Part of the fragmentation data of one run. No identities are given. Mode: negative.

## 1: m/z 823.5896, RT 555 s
mz 96.9595 abund 3
mz 568.2806 abund 1
mz 823.5878 abund 100

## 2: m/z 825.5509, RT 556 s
mz 824.4793 abund 1
mz 824.5477 abund 100
mz 824.6660 abund 2
mz 824.9366 abund 1
mz 825.4894 abund 1
mz 825.5488 abund 77
mz 825.6968 abund 1
mz 825.8307 abund 1

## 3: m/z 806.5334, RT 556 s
mz 96.9598 abund 4
mz 241.0077 abund 2
mz 255.2333 abund 1
mz 391.2267 abund 1
mz 553.2804 abund 1
mz 804.4558 abund 1
mz 804.5839 abund 1
mz 804.8217 abund 1
mz 804.8834 abund 1
mz 806.5358 abund 100

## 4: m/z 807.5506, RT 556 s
mz 96.9597 abund 9
mz 241.0072 abund 4
mz 391.2266 abund 2
mz 553.2799 abund 2
mz 807.5407 abund 100

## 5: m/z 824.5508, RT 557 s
mz 96.9596 abund 1
mz 569.2847 abund 1
mz 824.5402 abund 100

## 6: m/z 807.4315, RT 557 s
mz 96.9598 abund 23
mz 241.0074 abund 9
mz 255.2340 abund 5
mz 391.2265 abund 5
mz 553.2802 abund 4
mz 807.4310 abund 100

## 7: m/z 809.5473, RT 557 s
mz 96.9595 abund 49
mz 241.0117 abund 93
mz 255.2327 abund 100
mz 391.2265 abund 81
mz 553.2797 abund 98
mz 723.5012 abund 36

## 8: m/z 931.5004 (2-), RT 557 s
mz 290.0884 abund 18
mz 291.0913 abund 3
mz 581.1854 abund 2
mz 916.6769 abund 2
mz 931.4978 abund 100
mz 933.0028 abund 37
mz 933.5045 abund 14
mz 934.0081 abund 4
mz 934.5083 abund 2

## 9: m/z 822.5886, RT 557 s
mz 96.9596 abund 1
mz 822.5851 abund 100

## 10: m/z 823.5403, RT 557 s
mz 96.9594 abund 2
mz 241.0028 abund 1
mz 540.2852 abund 1
mz 568.2807 abund 1
mz 823.5358 abund 100

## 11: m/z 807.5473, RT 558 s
mz 96.9598 abund 15
mz 241.0078 abund 5
mz 391.2274 abund 3
mz 807.5464 abund 100

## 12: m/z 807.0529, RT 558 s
mz 96.9599 abund 100
mz 241.0071 abund 43
mz 255.2337 abund 20
mz 391.2266 abund 22
mz 553.2810 abund 20
mz 804.3141 abund 14
mz 805.3712 abund 13

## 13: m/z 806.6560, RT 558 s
mz 96.9598 abund 10
mz 241.0069 abund 4
mz 255.2334 abund 3
mz 391.2273 abund 2
mz 553.2808 abund 2
mz 804.2204 abund 1
mz 804.3428 abund 2
mz 804.4052 abund 1
mz 804.9477 abund 1
mz 805.1127 abund 1
mz 806.6531 abund 100

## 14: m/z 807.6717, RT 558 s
mz 96.9598 abund 18
mz 807.6792 abund 100

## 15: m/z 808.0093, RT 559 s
mz 96.9597 abund 34
mz 241.0105 abund 16
mz 808.0110 abund 100

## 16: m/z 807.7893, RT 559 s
mz 96.9598 abund 100

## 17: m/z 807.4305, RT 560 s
mz 96.9598 abund 21
mz 241.0075 abund 8
mz 255.2333 abund 4
mz 391.2264 abund 5
mz 553.2807 abund 4
mz 805.6826 abund 4
mz 807.4310 abund 100

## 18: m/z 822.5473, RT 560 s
mz 821.5182 abund 1
mz 822.4347 abund 1
mz 822.5451 abund 100
mz 822.5925 abund 7
mz 822.6635 abund 7
mz 822.6978 abund 3
mz 822.7256 abund 4
mz 822.7599 abund 3
mz 822.8266 abund 2
mz 822.8623 abund 1
mz 822.9248 abund 2
mz 823.0210 abund 1

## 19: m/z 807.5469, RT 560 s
mz 96.9598 abund 17
mz 241.0075 abund 6
mz 255.2339 abund 4
mz 391.2267 abund 4
mz 807.5460 abund 100

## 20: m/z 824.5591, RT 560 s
mz 96.9598 abund 100

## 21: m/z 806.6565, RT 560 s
mz 96.9598 abund 10
mz 241.0070 abund 4
mz 255.2337 abund 2
mz 391.2275 abund 3
mz 553.2806 abund 3
mz 804.4804 abund 1
mz 804.9488 abund 2
mz 805.0294 abund 1
mz 805.0924 abund 2
mz 806.6531 abund 100

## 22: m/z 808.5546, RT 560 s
mz 96.9597 abund 100
mz 241.0110 abund 54
mz 255.2333 abund 44
mz 391.2264 abund 48
mz 553.2800 abund 38

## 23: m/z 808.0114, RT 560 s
mz 96.9597 abund 31
mz 241.0105 abund 18
mz 808.0113 abund 100

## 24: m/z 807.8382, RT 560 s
mz 96.9597 abund 16
mz 241.0081 abund 5
mz 807.8415 abund 100

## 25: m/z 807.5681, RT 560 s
mz 96.9598 abund 18
mz 241.0082 abund 7
mz 807.5794 abund 100

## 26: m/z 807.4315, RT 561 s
mz 96.9597 abund 23
mz 241.0077 abund 8
mz 255.2334 abund 5
mz 391.2261 abund 5
mz 553.2802 abund 5
mz 807.4310 abund 100

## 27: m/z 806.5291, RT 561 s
mz 96.9598 abund 4
mz 241.0085 abund 2
mz 255.2337 abund 1
mz 391.2263 abund 1
mz 553.2797 abund 1
mz 804.2871 abund 1
mz 804.5028 abund 1
mz 804.5945 abund 1
mz 804.6613 abund 1
mz 804.7241 abund 1
mz 804.8366 abund 1
mz 804.9201 abund 1
mz 806.5342 abund 100

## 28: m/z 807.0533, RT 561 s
mz 96.9597 abund 100
mz 241.0080 abund 43
mz 255.2335 abund 22
mz 391.2268 abund 27
mz 553.2808 abund 31
mz 804.9805 abund 18
mz 805.2349 abund 16
mz 805.2987 abund 17
mz 805.4580 abund 18

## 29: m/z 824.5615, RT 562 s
mz 96.9594 abund 100

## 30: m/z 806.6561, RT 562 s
mz 96.9598 abund 7
mz 241.0087 abund 4
mz 255.2335 abund 2
mz 303.2337 abund 1
mz 391.2268 abund 2
mz 553.2803 abund 2
mz 804.9080 abund 1
mz 805.0668 abund 1
mz 805.1225 abund 2
mz 806.6519 abund 100

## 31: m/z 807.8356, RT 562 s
mz 96.9598 abund 11
mz 241.0084 abund 4
mz 807.8279 abund 100

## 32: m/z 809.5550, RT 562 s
mz 96.9596 abund 2
mz 241.0118 abund 2
mz 255.2329 abund 3
mz 283.2434 abund 1
mz 303.2333 abund 3
mz 327.2332 abund 2
mz 391.2262 abund 3
mz 553.2761 abund 4
mz 723.5006 abund 2
mz 809.5577 abund 100

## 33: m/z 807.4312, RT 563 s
mz 96.9598 abund 23
mz 241.0074 abund 10
mz 303.2334 abund 10
mz 327.2336 abund 7
mz 553.2773 abund 9
mz 807.4285 abund 100

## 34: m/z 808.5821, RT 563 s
mz 96.9596 abund 100
mz 241.0103 abund 57
mz 303.2333 abund 94
mz 327.2333 abund 68
mz 391.2258 abund 58
mz 553.2754 abund 78

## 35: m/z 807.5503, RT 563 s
mz 96.9596 abund 100
mz 241.0082 abund 41
mz 303.2333 abund 42
mz 327.2333 abund 25
mz 391.2268 abund 22
mz 553.2764 abund 38
mz 806.0229 abund 23

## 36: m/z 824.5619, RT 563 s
mz 823.4370 abund 1
mz 823.5464 abund 25
mz 823.6929 abund 1
mz 823.7391 abund 1
mz 824.0070 abund 1
mz 824.2958 abund 1
mz 824.4389 abund 1
mz 824.5497 abund 100
mz 824.6788 abund 13
mz 824.9397 abund 2
mz 825.0074 abund 1

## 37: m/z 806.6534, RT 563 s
mz 96.9597 abund 100
mz 241.0075 abund 39
mz 255.2331 abund 25
mz 283.2444 abund 21
mz 303.2347 abund 39
mz 327.2338 abund 25
mz 391.2265 abund 26
mz 553.2762 abund 52
mz 804.4354 abund 27
mz 805.1153 abund 18

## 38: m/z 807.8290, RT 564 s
mz 96.9596 abund 100
mz 241.0070 abund 40
mz 303.2339 abund 54
mz 553.2739 abund 50

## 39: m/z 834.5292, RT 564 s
mz 152.9955 abund 17
mz 241.0119 abund 4
mz 283.2439 abund 8
mz 283.2647 abund 43
mz 284.2683 abund 11
mz 327.2335 abund 16
mz 328.2366 abund 4
mz 419.2581 abund 71
mz 420.2612 abund 23
mz 421.2636 abund 4
mz 437.2684 abund 35
mz 438.2713 abund 8
mz 463.2266 abund 13
mz 747.4999 abund 100
mz 748.5031 abund 72
mz 749.5062 abund 23
mz 750.5096 abund 5
mz 834.5321 abund 95

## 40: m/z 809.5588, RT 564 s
mz 96.9598 abund 3
mz 241.0100 abund 2
mz 255.2334 abund 2
mz 283.2443 abund 2
mz 303.2331 abund 6
mz 327.2334 abund 4
mz 391.2275 abund 2
mz 553.2728 abund 7
mz 723.4972 abund 2
mz 809.5557 abund 100

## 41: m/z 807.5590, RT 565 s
mz 96.9597 abund 2
mz 241.0073 abund 1
mz 303.2335 abund 1
mz 327.2339 abund 1
mz 553.2733 abund 1
mz 807.5629 abund 100

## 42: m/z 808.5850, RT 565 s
mz 96.9597 abund 72
mz 303.2337 abund 61
mz 327.2337 abund 43
mz 553.2717 abund 100

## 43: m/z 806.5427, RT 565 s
mz 96.9597 abund 2
mz 553.2711 abund 2
mz 806.5377 abund 100

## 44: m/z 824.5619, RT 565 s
mz 823.5467 abund 14
mz 824.3757 abund 1
mz 824.4421 abund 2
mz 824.5513 abund 100
mz 824.6782 abund 9
mz 824.9392 abund 2
mz 825.0397 abund 1

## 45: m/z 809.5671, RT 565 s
mz 96.9597 abund 3
mz 241.0061 abund 2
mz 255.2334 abund 1
mz 283.2447 abund 1
mz 303.2333 abund 3
mz 327.2332 abund 2
mz 553.2716 abund 7
mz 554.2761 abund 2
mz 809.5558 abund 100

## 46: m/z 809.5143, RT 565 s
mz 96.9597 abund 2
mz 241.0066 abund 1
mz 283.2425 abund 1
mz 303.2332 abund 2
mz 327.2339 abund 2
mz 391.2267 abund 1
mz 553.2708 abund 6
mz 554.2738 abund 1
mz 723.5011 abund 1
mz 809.5048 abund 100

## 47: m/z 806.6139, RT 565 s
mz 96.9597 abund 2
mz 241.0073 abund 1
mz 303.2329 abund 1
mz 391.2266 abund 1
mz 553.2716 abund 2
mz 806.6258 abund 100

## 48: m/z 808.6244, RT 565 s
mz 96.9595 abund 70
mz 241.0073 abund 27
mz 303.2328 abund 39
mz 327.2335 abund 29
mz 553.2714 abund 100

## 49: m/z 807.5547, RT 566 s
mz 96.9598 abund 2
mz 241.0050 abund 1
mz 303.2348 abund 1
mz 553.2710 abund 3
mz 807.5476 abund 100

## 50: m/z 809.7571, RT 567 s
mz 96.9597 abund 2
mz 241.0041 abund 1
mz 303.2335 abund 1
mz 553.2711 abund 5
mz 554.2740 abund 1
mz 809.7564 abund 100

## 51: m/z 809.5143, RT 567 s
mz 96.9597 abund 2
mz 241.0046 abund 1
mz 303.2334 abund 1
mz 553.2706 abund 4
mz 554.2743 abund 1
mz 723.4991 abund 1
mz 809.5133 abund 100

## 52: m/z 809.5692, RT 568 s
mz 96.9596 abund 52
mz 241.0027 abund 18
mz 553.2711 abund 100
mz 554.2745 abund 17
mz 723.4992 abund 26
mz 807.5460 abund 14

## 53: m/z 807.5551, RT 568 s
mz 96.9598 abund 2
mz 303.2333 abund 1
mz 419.2580 abund 1
mz 553.2709 abund 4
mz 723.5002 abund 2
mz 724.5077 abund 1
mz 807.5468 abund 100

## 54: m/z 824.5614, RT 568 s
mz 823.5479 abund 7
mz 824.5591 abund 100
mz 824.6764 abund 1
mz 824.7071 abund 1
mz 824.7429 abund 1
mz 824.7767 abund 1
mz 824.8434 abund 1
mz 824.8766 abund 1

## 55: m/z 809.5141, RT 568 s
mz 96.9597 abund 3
mz 241.0031 abund 1
mz 419.2582 abund 1
mz 553.2717 abund 5
mz 554.2754 abund 1
mz 723.5016 abund 1
mz 809.5049 abund 100

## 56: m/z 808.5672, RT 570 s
mz 96.9599 abund 1
mz 241.0027 abund 1
mz 283.2645 abund 1
mz 303.2331 abund 1
mz 419.2584 abund 2
mz 420.2626 abund 1
mz 437.2675 abund 1
mz 553.2714 abund 3
mz 554.2752 abund 1
mz 723.4997 abund 4
mz 724.5020 abund 1
mz 808.5718 abund 100

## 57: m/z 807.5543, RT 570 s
mz 96.9597 abund 1
mz 152.9961 abund 1
mz 283.2648 abund 1
mz 303.2330 abund 1
mz 419.2584 abund 2
mz 437.2676 abund 1
mz 553.2713 abund 2
mz 554.2715 abund 1
mz 723.5010 abund 4
mz 724.5032 abund 1
mz 807.5528 abund 100

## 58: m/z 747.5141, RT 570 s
mz 152.9954 abund 14
mz 255.2332 abund 17
mz 256.2370 abund 3
mz 281.2490 abund 35
mz 282.2523 abund 7
mz 283.2438 abund 2
mz 283.2645 abund 31
mz 284.2682 abund 7
mz 327.2330 abund 5
mz 391.2261 abund 3
mz 419.2579 abund 27
mz 420.2607 abund 7
mz 421.2641 abund 2
mz 437.2680 abund 14
mz 438.2714 abund 3
mz 463.2272 abund 4
mz 465.2632 abund 1
mz 483.2746 abund 2
mz 747.5178 abund 100

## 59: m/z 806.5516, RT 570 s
mz 283.2651 abund 1
mz 419.2578 abund 1
mz 553.2706 abund 1
mz 723.4998 abund 3
mz 806.5496 abund 100

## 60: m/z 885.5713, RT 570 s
mz 152.9957 abund 10
mz 223.0016 abund 14
mz 241.0122 abund 51
mz 242.0155 abund 3
mz 259.2429 abund 5
mz 283.2647 abund 36
mz 284.2685 abund 7
mz 297.0385 abund 9
mz 303.2333 abund 37
mz 304.2369 abund 8
mz 419.2580 abund 60
mz 420.2615 abund 15
mz 437.2692 abund 4
mz 439.2269 abund 8
mz 581.3116 abund 56
mz 582.3147 abund 18
mz 583.3168 abund 4
mz 599.3219 abund 12
mz 600.3260 abund 3
mz 601.2805 abund 11
mz 602.2831 abund 4
mz 885.5695 abund 100

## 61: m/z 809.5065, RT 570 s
mz 96.9596 abund 2
mz 283.2646 abund 2
mz 303.2331 abund 1
mz 419.2579 abund 3
mz 420.2620 abund 1
mz 437.2691 abund 2
mz 553.2698 abund 3
mz 723.4999 abund 6
mz 724.5034 abund 3
mz 725.5085 abund 1
mz 809.5056 abund 100

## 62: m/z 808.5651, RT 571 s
mz 96.9596 abund 1
mz 152.9954 abund 1
mz 283.2645 abund 3
mz 303.2330 abund 1
mz 419.2574 abund 6
mz 420.2616 abund 1
mz 437.2685 abund 3
mz 439.2269 abund 1
mz 553.2701 abund 2
mz 723.5001 abund 9
mz 724.5032 abund 4
mz 808.5563 abund 100

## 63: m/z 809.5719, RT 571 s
mz 96.9597 abund 20
mz 152.9954 abund 11
mz 283.2641 abund 26
mz 303.2346 abund 10
mz 419.2580 abund 55
mz 420.2615 abund 16
mz 437.2685 abund 28
mz 439.2268 abund 10
mz 553.2709 abund 24
mz 723.5000 abund 100
mz 724.5036 abund 49
mz 725.5065 abund 13

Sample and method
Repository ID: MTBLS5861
